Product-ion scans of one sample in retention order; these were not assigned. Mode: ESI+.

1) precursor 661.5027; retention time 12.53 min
<pre>
115.0680 / 10
118.0682 / 9
157.0951 / 12
169.1186 / 10
233.0680 / 9
235.1456 / 9
263.2126 / 9
293.2007 / 14
370.2337 / 12
388.2421 / 12
411.8125 / 9
419.3075 / 8
446.7106 / 10
523.4814 / 9
598.4974 / 11
617.4166 / 10
640.5040 / 9
655.1887 / 9
658.5090 / 20
659.5221 / 47
659.5692 / 12
661.5093 / 100
</pre>

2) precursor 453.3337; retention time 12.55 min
<pre>
81.0682 / 9
174.9876 / 10
187.0350 / 41
205.0440 / 8
226.9478 / 11
247.0853 / 9
282.8184 / 20
283.0763 / 7
285.8187 / 8
286.8228 / 6
339.2135 / 14
352.1003 / 10
368.2928 / 10
369.2187 / 9
381.8621 / 10
382.7721 / 7
390.7915 / 9
434.4251 / 7
450.3196 / 9
450.3716 / 18
451.3231 / 11
453.3314 / 100
</pre>

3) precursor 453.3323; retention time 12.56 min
<pre>
120.0958 / 6
187.0379 / 19
199.1576 / 4
200.1425 / 3
201.1618 / 3
216.9106 / 3
262.8319 / 3
282.1622 / 3
284.8233 / 3
300.2450 / 2
303.8246 / 3
323.1012 / 3
339.3828 / 6
377.3467 / 3
393.2086 / 2
433.3020 / 3
450.3508 / 4
451.2903 / 5
451.3417 / 4
451.3806 / 6
451.4059 / 6
453.3321 / 100
</pre>

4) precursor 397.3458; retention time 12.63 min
<pre>
83.0465 / 9
83.0862 / 12
90.9732 / 10
97.0648 / 9
123.0833 / 10
134.0955 / 10
149.1284 / 9
157.1197 / 12
171.0113 / 8
174.0815 / 11
181.0398 / 8
185.1404 / 8
254.1442 / 8
272.2105 / 10
283.1191 / 10
284.8205 / 11
334.1949 / 12
337.1230 / 9
355.1638 / 12
355.8008 / 9
395.3408 / 12
397.3408 / 100
</pre>

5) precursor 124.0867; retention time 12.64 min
<pre>
123.0900 / 19
124.0599 / 2
124.0865 / 100
</pre>

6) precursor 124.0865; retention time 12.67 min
<pre>
83.0586 / 2
124.0868 / 100
</pre>

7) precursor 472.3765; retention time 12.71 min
<pre>
146.0615 / 3
173.0838 / 4
201.1139 / 62
202.1189 / 7
216.1379 / 100
217.1393 / 15
469.3638 / 11
470.3679 / 9
472.3809 / 13
</pre>

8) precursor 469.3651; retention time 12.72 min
<pre>
133.9296 / 7
146.0596 / 4
160.1145 / 6
172.0774 / 18
173.0858 / 7
175.0944 / 5
186.0942 / 17
188.1076 / 16
201.1162 / 59
202.1135 / 15
216.1397 / 100
230.9850 / 4
233.1455 / 6
384.2106 / 5
421.3775 / 6
462.2001 / 5
464.9199 / 4
466.4615 / 6
466.5341 / 24
467.5270 / 8
467.8011 / 9
469.3672 / 77
</pre>

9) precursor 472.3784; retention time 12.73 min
<pre>
172.0744 / 5
173.0831 / 8
183.1232 / 4
188.1057 / 4
201.1149 / 42
216.1390 / 100
217.1452 / 7
218.9068 / 3
469.3694 / 14
470.3714 / 29
</pre>

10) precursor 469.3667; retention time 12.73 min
<pre>
144.0824 / 9
147.0688 / 5
173.0837 / 28
186.0897 / 14
201.1161 / 59
202.1254 / 15
203.1060 / 7
214.8409 / 6
216.1408 / 100
217.1373 / 7
219.7932 / 4
237.1174 / 7
284.8061 / 6
409.2596 / 6
425.0867 / 6
438.3105 / 7
456.3548 / 6
466.4403 / 5
466.5367 / 14
467.3880 / 8
467.5419 / 19
469.3633 / 65
</pre>

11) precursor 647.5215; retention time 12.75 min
<pre>
108.0882 / 3
164.9263 / 3
186.1250 / 3
192.0686 / 3
250.2665 / 3
254.9624 / 5
296.2556 / 4
324.2187 / 4
337.2206 / 4
344.2365 / 4
350.2729 / 3
365.2628 / 6
367.2739 / 3
376.1910 / 3
423.2602 / 3
544.3701 / 3
564.3507 / 4
628.5824 / 3
643.5032 / 4
644.4850 / 12
645.4980 / 27
647.5208 / 100
</pre>

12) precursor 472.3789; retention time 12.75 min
<pre>
121.0620 / 5
172.0723 / 8
173.0832 / 16
174.0714 / 4
186.0908 / 4
188.1104 / 9
196.9088 / 5
201.1167 / 40
202.1189 / 12
205.1234 / 7
207.1044 / 8
216.1396 / 100
217.1391 / 15
302.8254 / 4
305.1409 / 4
310.8311 / 4
403.1615 / 5
408.4029 / 5
469.3669 / 17
470.3293 / 4
470.3701 / 11
472.3799 / 6
</pre>

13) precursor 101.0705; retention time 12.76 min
<pre>
98.0095 / 9
101.0694 / 100
</pre>

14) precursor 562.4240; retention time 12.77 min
<pre>
183.0427 / 7
189.1680 / 7
262.2566 / 8
264.2627 / 14
282.2712 / 6
294.1141 / 12
322.1381 / 8
378.2151 / 7
392.2177 / 8
393.2231 / 10
463.3060 / 10
518.3381 / 6
523.2810 / 7
542.4890 / 8
546.3904 / 8
559.1278 / 9
559.3875 / 19
559.4502 / 7
560.3920 / 8
560.4516 / 7
560.5192 / 10
562.4293 / 100
</pre>

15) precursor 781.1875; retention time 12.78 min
<pre>
169.0508 / 1
184.0696 / 1
223.0599 / 2
297.0750 / 2
299.0684 / 2
300.0663 / 4
355.0706 / 2
356.0660 / 2
357.0705 / 3
359.0341 / 2
361.0207 / 2
371.1032 / 3
373.1027 / 3
374.1004 / 2
431.1103 / 1
447.1140 / 3
777.6034 / 1
778.2477 / 1
778.5650 / 1
779.5301 / 2
779.6105 / 1
781.1870 / 100
</pre>

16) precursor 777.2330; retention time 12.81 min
<pre>
149.0440 / 23
167.0535 / 26
223.0670 / 52
225.0412 / 28
281.0497 / 32
282.0510 / 21
285.0108 / 29
297.0866 / 21
299.0632 / 45
300.0616 / 40
355.0729 / 100
356.0678 / 42
357.0709 / 45
359.0263 / 56
371.1000 / 51
372.1075 / 21
388.4219 / 18
429.0904 / 38
445.1178 / 52
503.1113 / 28
775.4495 / 23
775.5800 / 21
</pre>

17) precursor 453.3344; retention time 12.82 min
<pre>
144.0678 / 3
187.0361 / 66
187.0762 / 2
188.0371 / 4
205.0470 / 4
396.3316 / 3
434.4133 / 2
451.2806 / 2
453.3317 / 100
</pre>

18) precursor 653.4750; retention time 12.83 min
<pre>
120.0540 / 9
136.1107 / 8
137.1316 / 7
203.1901 / 10
205.0899 / 9
219.1567 / 8
233.1751 / 8
233.2256 / 7
239.2325 / 9
280.2613 / 11
327.3353 / 9
351.1761 / 8
401.3396 / 18
413.2243 / 9
572.3997 / 8
650.4758 / 11
650.5676 / 7
651.4316 / 15
651.4856 / 12
651.5193 / 10
651.7036 / 8
653.4760 / 100
</pre>

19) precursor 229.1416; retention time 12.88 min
<pre>
118.9706 / 8
181.9678 / 8
189.0963 / 5
229.1416 / 100
</pre>

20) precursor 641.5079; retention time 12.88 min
<pre>
122.1010 / 14
135.0053 / 16
145.0619 / 25
163.0665 / 14
237.2209 / 33
266.2411 / 19
278.6947 / 19
294.2419 / 51
295.2497 / 20
330.2835 / 19
341.2019 / 15
363.2736 / 16
381.2787 / 17
399.2962 / 37
417.2932 / 17
623.4933 / 46
624.4193 / 17
624.5112 / 24
638.3915 / 17
639.4514 / 18
639.5117 / 32
641.4996 / 100
</pre>

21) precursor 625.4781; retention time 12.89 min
<pre>
124.0736 / 4
161.0872 / 4
187.0734 / 5
190.9002 / 5
266.1412 / 4
279.2176 / 4
283.2688 / 4
294.9428 / 4
318.2191 / 4
411.2751 / 4
411.2946 / 5
467.7920 / 7
470.7289 / 4
521.3416 / 5
540.0176 / 4
573.4846 / 6
584.3991 / 4
622.0248 / 5
622.5223 / 9
623.2118 / 5
623.4817 / 26
625.4813 / 100
</pre>

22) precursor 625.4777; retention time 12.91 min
<pre>
104.9842 / 4
152.0792 / 3
179.1081 / 3
201.1469 / 3
225.9314 / 3
250.0852 / 3
345.2531 / 4
348.2576 / 4
355.0734 / 3
357.0505 / 3
365.1766 / 3
462.3833 / 3
562.4845 / 4
610.4639 / 3
619.7791 / 3
622.0208 / 3
622.4115 / 4
622.4828 / 12
622.6098 / 5
623.4632 / 17
623.5273 / 6
625.4830 / 100
</pre>

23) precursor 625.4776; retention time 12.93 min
<pre>
114.0881 / 4
203.1278 / 5
291.1263 / 4
292.1444 / 5
306.8356 / 5
317.2128 / 6
319.2283 / 4
348.2324 / 4
349.2769 / 5
350.1915 / 5
351.2195 / 4
453.9125 / 5
467.3006 / 5
536.4291 / 4
536.5878 / 6
593.3948 / 6
622.0230 / 4
622.4421 / 8
622.4991 / 14
623.4623 / 15
623.5455 / 5
625.4846 / 100
</pre>

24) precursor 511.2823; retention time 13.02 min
<pre>
80.9476 / 8
113.0723 / 12
142.9388 / 100
173.0943 / 6
175.9574 / 7
186.9133 / 8
203.0010 / 8
235.9606 / 8
236.2337 / 8
252.2697 / 6
264.2701 / 19
282.2715 / 6
303.1075 / 9
318.1542 / 7
340.2941 / 9
408.9778 / 10
453.7886 / 10
469.3166 / 7
492.4787 / 15
493.2691 / 7
493.4286 / 9
509.4002 / 11
</pre>

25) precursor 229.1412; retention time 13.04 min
<pre>
90.0540 / 9
145.9530 / 11
146.9592 / 10
147.9493 / 8
149.0715 / 8
167.1397 / 7
182.8906 / 9
184.8849 / 9
186.9790 / 6
190.8613 / 4
210.0884 / 10
229.1415 / 100
</pre>

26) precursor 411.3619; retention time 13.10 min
<pre>
83.0809 / 12
97.0635 / 19
109.0620 / 18
111.1187 / 9
121.0984 / 9
137.1333 / 9
139.1418 / 8
161.1376 / 9
163.1117 / 16
165.1230 / 9
175.0280 / 9
191.1433 / 14
200.2081 / 12
203.0221 / 9
231.1794 / 15
264.8291 / 11
287.1981 / 10
297.2581 / 9
298.9715 / 12
313.2501 / 10
409.3804 / 18
411.3642 / 100
</pre>

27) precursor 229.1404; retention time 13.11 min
<pre>
163.9662 / 100
164.9666 / 36
165.9632 / 75
183.9698 / 64
</pre>

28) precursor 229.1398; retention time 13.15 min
<pre>
90.9788 / 11
119.9757 / 10
144.9862 / 7
147.0665 / 10
147.9508 / 10
161.0152 / 11
163.9655 / 24
164.9707 / 8
181.9712 / 8
186.9751 / 7
200.1618 / 9
229.1406 / 100
</pre>

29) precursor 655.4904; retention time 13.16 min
<pre>
106.0516 / 3
228.9565 / 3
233.2275 / 6
294.7141 / 3
309.2451 / 3
311.2941 / 3
319.2304 / 3
326.2757 / 5
327.2813 / 3
375.2139 / 4
375.2532 / 7
402.4546 / 4
413.3025 / 3
417.2216 / 3
511.3055 / 4
637.4843 / 4
651.9240 / 4
652.4407 / 5
652.4836 / 5
652.5630 / 3
653.5282 / 6
655.4896 / 100
</pre>

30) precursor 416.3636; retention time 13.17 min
<pre>
80.9447 / 7
97.1003 / 10
106.0775 / 9
118.0714 / 7
122.0774 / 7
136.0773 / 10
150.0692 / 7
150.8570 / 6
151.0753 / 89
151.1458 / 6
152.0782 / 16
159.0801 / 6
165.0850 / 7
177.0887 / 12
190.0224 / 9
191.1054 / 20
192.1124 / 16
205.1235 / 7
220.1366 / 6
323.0819 / 8
414.0116 / 7
416.3631 / 100
</pre>

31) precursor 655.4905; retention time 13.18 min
<pre>
106.0454 / 2
163.0739 / 6
191.1375 / 4
215.1852 / 3
242.8663 / 4
251.2356 / 3
252.2395 / 4
254.2704 / 3
284.8240 / 3
305.1442 / 2
337.2818 / 3
375.2453 / 9
395.2917 / 3
413.2928 / 3
572.2766 / 3
637.5157 / 3
643.8723 / 3
653.4460 / 5
653.4901 / 7
653.5293 / 3
653.8182 / 3
655.4917 / 100
</pre>

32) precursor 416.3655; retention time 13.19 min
<pre>
80.9435 / 10
82.9434 / 7
123.0869 / 12
138.0718 / 10
148.0554 / 11
150.0678 / 12
151.0735 / 46
172.0914 / 5
177.0903 / 18
191.1078 / 41
193.1861 / 10
282.1242 / 7
284.0921 / 7
357.1557 / 5
364.1315 / 7
368.9199 / 10
399.1849 / 8
414.2331 / 18
416.3647 / 100
</pre>

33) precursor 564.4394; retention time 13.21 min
<pre>
135.1161 / 5
202.1226 / 24
205.1941 / 5
217.1433 / 10
227.1808 / 6
231.0490 / 6
264.2624 / 11
268.0210 / 6
282.2843 / 7
438.3471 / 29
439.3633 / 6
469.4169 / 15
492.3925 / 5
520.3832 / 8
548.4113 / 22
548.4943 / 5
549.4071 / 25
550.4142 / 9
561.4840 / 6
562.4399 / 52
562.5053 / 5
564.4357 / 100
</pre>

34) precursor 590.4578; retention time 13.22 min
<pre>
95.0844 / 8
143.0642 / 4
169.9842 / 4
175.0415 / 4
186.0939 / 7
202.1216 / 15
216.1339 / 4
217.1477 / 14
243.1976 / 4
299.2656 / 7
310.1416 / 5
310.3185 / 4
516.3487 / 5
530.4171 / 4
531.3981 / 4
546.4003 / 5
572.9777 / 4
574.4282 / 25
575.4215 / 15
578.6081 / 5
587.5365 / 14
590.4548 / 100
</pre>

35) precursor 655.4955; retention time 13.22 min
<pre>
87.0618 / 6
115.0770 / 3
147.1182 / 4
151.1442 / 4
166.0916 / 5
175.1362 / 3
181.1196 / 4
280.2570 / 8
308.2322 / 5
308.2620 / 14
319.2259 / 12
354.2017 / 5
376.2686 / 5
413.3029 / 6
552.4922 / 4
637.5239 / 5
638.4461 / 4
638.5567 / 4
641.3681 / 4
652.5103 / 10
653.5143 / 23
655.4899 / 100
</pre>

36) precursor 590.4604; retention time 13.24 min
<pre>
145.0937 / 5
149.0650 / 7
180.0828 / 5
188.1048 / 5
195.0676 / 15
202.1213 / 5
217.1455 / 7
251.8382 / 5
316.1196 / 9
348.1738 / 6
455.2605 / 5
546.4012 / 6
568.5188 / 6
574.4257 / 29
575.4329 / 15
587.3724 / 5
587.4146 / 8
587.4970 / 11
587.5406 / 12
588.5045 / 14
588.5413 / 9
590.4588 / 100
</pre>

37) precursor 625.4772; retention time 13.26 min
<pre>
124.0387 / 6
150.9703 / 5
290.1402 / 6
317.2111 / 4
319.2206 / 5
342.9154 / 7
345.2275 / 4
346.2425 / 7
347.2474 / 7
349.9520 / 5
373.2280 / 9
374.2417 / 4
487.1164 / 5
561.1497 / 4
587.4551 / 4
606.5156 / 4
614.4617 / 4
622.5416 / 4
623.3590 / 4
623.4268 / 10
623.4821 / 12
625.4805 / 100
</pre>

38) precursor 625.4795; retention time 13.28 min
<pre>
157.0863 / 4
172.0854 / 4
209.0080 / 4
273.1239 / 5
294.2110 / 5
300.1592 / 4
303.2214 / 4
335.2579 / 6
345.2385 / 16
347.2420 / 4
355.0812 / 5
523.3715 / 5
575.4291 / 4
607.3708 / 4
614.0925 / 4
622.3293 / 6
622.4666 / 8
623.3578 / 7
623.4194 / 5
623.5133 / 8
623.6548 / 5
625.4821 / 100
</pre>

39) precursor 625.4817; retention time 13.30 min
<pre>
132.9841 / 4
223.0654 / 4
223.2619 / 5
227.1046 / 3
241.1939 / 4
244.0672 / 4
258.0429 / 3
273.2026 / 5
278.1764 / 3
279.0827 / 3
318.2141 / 4
319.2285 / 4
345.2414 / 15
348.2557 / 4
361.2042 / 3
440.3500 / 4
490.2930 / 4
548.4409 / 3
579.4226 / 3
623.4766 / 7
623.5432 / 7
625.4790 / 100
</pre>

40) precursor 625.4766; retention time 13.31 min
<pre>
184.0634 / 3
184.1678 / 3
195.0949 / 3
202.9032 / 4
227.1091 / 3
295.7233 / 4
313.2653 / 5
319.1949 / 3
339.2080 / 3
343.2237 / 3
345.2060 / 3
345.2415 / 8
384.2948 / 3
412.2117 / 4
467.4007 / 3
577.4454 / 3
608.1498 / 3
612.0536 / 4
613.4133 / 5
622.5154 / 5
623.4620 / 5
625.4807 / 100
</pre>

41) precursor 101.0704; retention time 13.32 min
<pre>
83.0850 / 10
98.5061 / 9
101.0714 / 100
</pre>

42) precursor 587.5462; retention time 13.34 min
<pre>
80.9472 / 1
109.0978 / 2
124.0382 / 2
184.8895 / 1
213.0544 / 1
249.0812 / 2
252.8739 / 2
270.1147 / 1
295.1808 / 1
297.0013 / 1
312.2687 / 2
361.3078 / 3
409.3232 / 2
574.4312 / 4
575.4152 / 5
576.4378 / 2
584.3723 / 2
584.5009 / 19
584.5634 / 2
585.3344 / 3
585.4984 / 11
587.5483 / 100
</pre>

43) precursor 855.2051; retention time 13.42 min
<pre>
225.0447 / 5
299.0589 / 5
301.0618 / 4
303.1330 / 3
341.0125 / 3
346.9059 / 3
355.0741 / 4
356.0632 / 6
357.0683 / 3
371.1002 / 7
372.0876 / 4
430.0867 / 3
447.1516 / 3
614.4218 / 2
649.4485 / 2
736.4884 / 2
743.8939 / 3
820.9393 / 3
835.6187 / 2
851.6155 / 4
852.6243 / 2
855.2079 / 100
</pre>

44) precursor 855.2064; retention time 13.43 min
<pre>
147.0632 / 2
208.9121 / 3
223.0704 / 3
281.0548 / 4
295.1316 / 3
355.0697 / 3
356.0751 / 5
371.1010 / 3
372.1010 / 4
429.2706 / 3
690.5977 / 2
691.6171 / 3
823.5535 / 3
851.2695 / 3
851.5501 / 3
852.2482 / 3
852.5081 / 5
852.5892 / 7
852.9138 / 3
853.2446 / 3
853.5495 / 3
855.2054 / 100
</pre>

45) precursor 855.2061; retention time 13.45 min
<pre>
238.1054 / 2
287.0070 / 3
354.2683 / 2
355.0256 / 3
355.0664 / 6
356.0707 / 3
373.1073 / 6
415.0256 / 3
530.0795 / 3
684.5637 / 3
689.4968 / 3
727.4701 / 3
751.3332 / 3
825.4971 / 3
850.0353 / 3
851.5765 / 4
852.2353 / 3
852.2746 / 3
852.6891 / 5
853.5964 / 3
853.6545 / 3
855.2059 / 100
</pre>

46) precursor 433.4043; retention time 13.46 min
<pre>
85.0996 / 6
89.0289 / 3
111.0429 / 6
115.9650 / 6
184.8861 / 4
202.8615 / 6
226.9525 / 5
312.1519 / 6
342.2326 / 5
363.9406 / 9
404.1088 / 4
431.2390 / 7
431.2947 / 8
431.3575 / 8
433.4062 / 100
</pre>

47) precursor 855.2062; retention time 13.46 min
<pre>
298.0779 / 3
355.0777 / 4
356.0799 / 6
371.1143 / 3
372.1100 / 3
373.0839 / 4
446.1137 / 3
503.1053 / 2
515.3208 / 3
599.5035 / 3
603.5101 / 3
675.5099 / 3
687.7914 / 3
689.4955 / 4
808.7104 / 3
851.6544 / 3
851.8513 / 3
852.3550 / 5
852.5989 / 8
853.2773 / 3
853.6592 / 3
855.2018 / 100
</pre>

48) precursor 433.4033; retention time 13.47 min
<pre>
90.9762 / 21
119.0853 / 9
149.0981 / 11
162.0185 / 9
165.0925 / 9
226.9462 / 4
226.9750 / 9
252.8802 / 7
305.1449 / 8
308.0774 / 8
323.1290 / 5
362.9215 / 7
364.8907 / 7
431.2430 / 10
431.3772 / 18
433.4041 / 100
</pre>

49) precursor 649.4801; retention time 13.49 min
<pre>
101.0660 / 5
122.1033 / 5
135.1170 / 4
161.0195 / 5
164.9205 / 5
168.1050 / 4
219.1717 / 5
479.4118 / 4
479.7683 / 4
486.3724 / 5
559.4189 / 4
584.2789 / 4
615.4700 / 4
632.5123 / 8
646.3158 / 5
646.4362 / 4
646.5107 / 8
646.5751 / 4
647.4543 / 12
647.5024 / 10
647.5544 / 9
649.4802 / 100
</pre>

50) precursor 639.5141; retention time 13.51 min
<pre>
125.1048 / 5
165.9237 / 6
183.1865 / 5
216.1360 / 5
232.2250 / 5
294.1115 / 5
323.1320 / 5
323.2768 / 5
343.1588 / 5
354.0397 / 7
463.1398 / 5
473.0650 / 6
584.3828 / 6
604.4166 / 5
618.4838 / 9
619.4750 / 6
620.4911 / 5
621.5380 / 6
626.4102 / 5
636.4965 / 9
637.4998 / 29
639.5188 / 100
</pre>

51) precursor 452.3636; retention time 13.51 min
<pre>
186.0612 / 6
187.0346 / 24
216.9278 / 6
223.0603 / 7
234.9331 / 9
254.1175 / 8
280.8609 / 7
284.8096 / 12
315.0349 / 8
385.7416 / 7
389.3669 / 6
410.9612 / 7
449.3558 / 12
450.3914 / 5
452.3599 / 100
</pre>

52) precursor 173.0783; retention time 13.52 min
<pre>
130.0650 / 9
173.0801 / 100
</pre>

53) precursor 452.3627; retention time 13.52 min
<pre>
187.0373 / 8
207.0989 / 6
306.1318 / 6
310.8555 / 5
312.0178 / 7
317.9206 / 5
325.7426 / 15
378.2310 / 5
388.3334 / 9
407.9800 / 3
410.9063 / 3
435.3617 / 5
449.3731 / 5
452.3608 / 100
</pre>

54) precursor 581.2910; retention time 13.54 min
<pre>
91.0559 / 8
164.9191 / 24
180.9719 / 5
186.0629 / 9
188.0470 / 7
218.1807 / 6
265.0941 / 6
281.2743 / 6
302.2185 / 10
350.1420 / 6
415.3541 / 9
452.3024 / 8
452.3611 / 100
453.3736 / 27
454.3862 / 7
565.5533 / 6
578.4162 / 11
578.4955 / 7
578.5427 / 6
579.3895 / 8
579.4274 / 6
581.2887 / 57
</pre>

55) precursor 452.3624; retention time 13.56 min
<pre>
127.0161 / 9
140.0733 / 14
147.0898 / 10
167.0715 / 7
195.0633 / 8
284.8103 / 8
307.1866 / 11
310.1654 / 10
341.8771 / 5
351.1493 / 6
363.1603 / 8
386.1427 / 6
408.2465 / 12
410.1253 / 7
411.0069 / 7
416.2561 / 6
433.4134 / 7
436.3524 / 9
436.3899 / 11
450.3616 / 9
450.4148 / 5
452.3624 / 100
</pre>

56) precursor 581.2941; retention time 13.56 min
<pre>
164.1144 / 5
164.9243 / 9
186.0671 / 7
191.9970 / 5
244.9953 / 5
263.2349 / 8
280.2617 / 6
300.2859 / 6
301.2111 / 9
315.9780 / 5
351.1835 / 5
452.3617 / 100
453.3658 / 7
493.3810 / 6
563.3356 / 7
563.4449 / 6
564.5054 / 7
578.4527 / 10
578.5614 / 10
579.1418 / 8
579.2928 / 10
579.5187 / 6
</pre>

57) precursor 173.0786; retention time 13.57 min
<pre>
114.0538 / 12
130.0643 / 27
133.8387 / 20
173.0785 / 100
</pre>

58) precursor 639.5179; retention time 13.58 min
<pre>
124.1167 / 4
149.1329 / 3
160.9184 / 5
231.9486 / 5
277.2157 / 3
298.2789 / 3
303.9651 / 4
330.2535 / 3
339.2519 / 6
340.2502 / 4
355.2440 / 4
356.2593 / 4
357.2594 / 4
380.3080 / 4
397.3055 / 4
423.3607 / 5
547.4911 / 3
618.4756 / 3
624.4511 / 4
637.3885 / 3
637.5115 / 12
639.5170 / 100
</pre>

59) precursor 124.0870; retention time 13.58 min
<pre>
83.0613 / 2
124.0861 / 100
</pre>

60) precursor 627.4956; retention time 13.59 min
<pre>
81.0687 / 2
163.0810 / 3
166.1300 / 2
176.9728 / 3
274.2598 / 2
311.2657 / 3
325.2182 / 3
342.3271 / 2
344.2544 / 2
345.2402 / 4
347.1907 / 4
347.2460 / 8
426.3165 / 3
518.2908 / 2
528.6116 / 4
563.3730 / 2
565.9008 / 3
622.1046 / 4
625.4793 / 8
625.5452 / 3
625.8664 / 3
627.4936 / 100
</pre>

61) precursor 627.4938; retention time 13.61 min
<pre>
144.0040 / 2
191.1100 / 2
228.1745 / 1
319.2229 / 1
347.2554 / 4
365.1364 / 1
385.2063 / 3
388.2429 / 1
407.3037 / 1
440.2032 / 1
460.2779 / 1
501.4435 / 2
560.4797 / 1
587.3626 / 2
588.2397 / 1
612.4099 / 1
624.4211 / 1
624.9814 / 1
625.3867 / 3
625.4796 / 12
625.5376 / 3
627.4960 / 100
</pre>

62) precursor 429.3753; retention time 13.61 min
<pre>
90.9761 / 21
117.0722 / 14
135.0803 / 13
149.0943 / 29
150.1360 / 14
151.1436 / 9
163.1082 / 26
164.0951 / 13
165.0903 / 94
166.0990 / 21
179.1091 / 12
187.1165 / 16
190.9018 / 15
193.0815 / 19
219.1406 / 10
220.1395 / 10
226.9420 / 14
243.1806 / 13
258.8858 / 10
324.9897 / 12
411.3700 / 11
429.3791 / 100
</pre>

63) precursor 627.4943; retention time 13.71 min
<pre>
123.1123 / 4
133.1050 / 3
172.0780 / 6
173.0847 / 6
201.1165 / 8
202.1165 / 4
216.1385 / 31
217.1448 / 8
233.1797 / 4
293.2185 / 3
319.2290 / 5
325.2174 / 3
345.2433 / 3
347.2478 / 9
409.3057 / 4
583.4073 / 4
622.4426 / 3
624.4798 / 3
625.3794 / 5
625.4944 / 12
625.5698 / 20
627.4926 / 100
</pre>

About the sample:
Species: Mus musculus
Mass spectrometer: maXis
Antibiotics: none
Strain: FVB
Extract: ethanol-water (9:1)
Time: 2-3 months
Method: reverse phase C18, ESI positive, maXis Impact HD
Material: feces
Treatment: normal chow diet
Health: TGFbrko
Title: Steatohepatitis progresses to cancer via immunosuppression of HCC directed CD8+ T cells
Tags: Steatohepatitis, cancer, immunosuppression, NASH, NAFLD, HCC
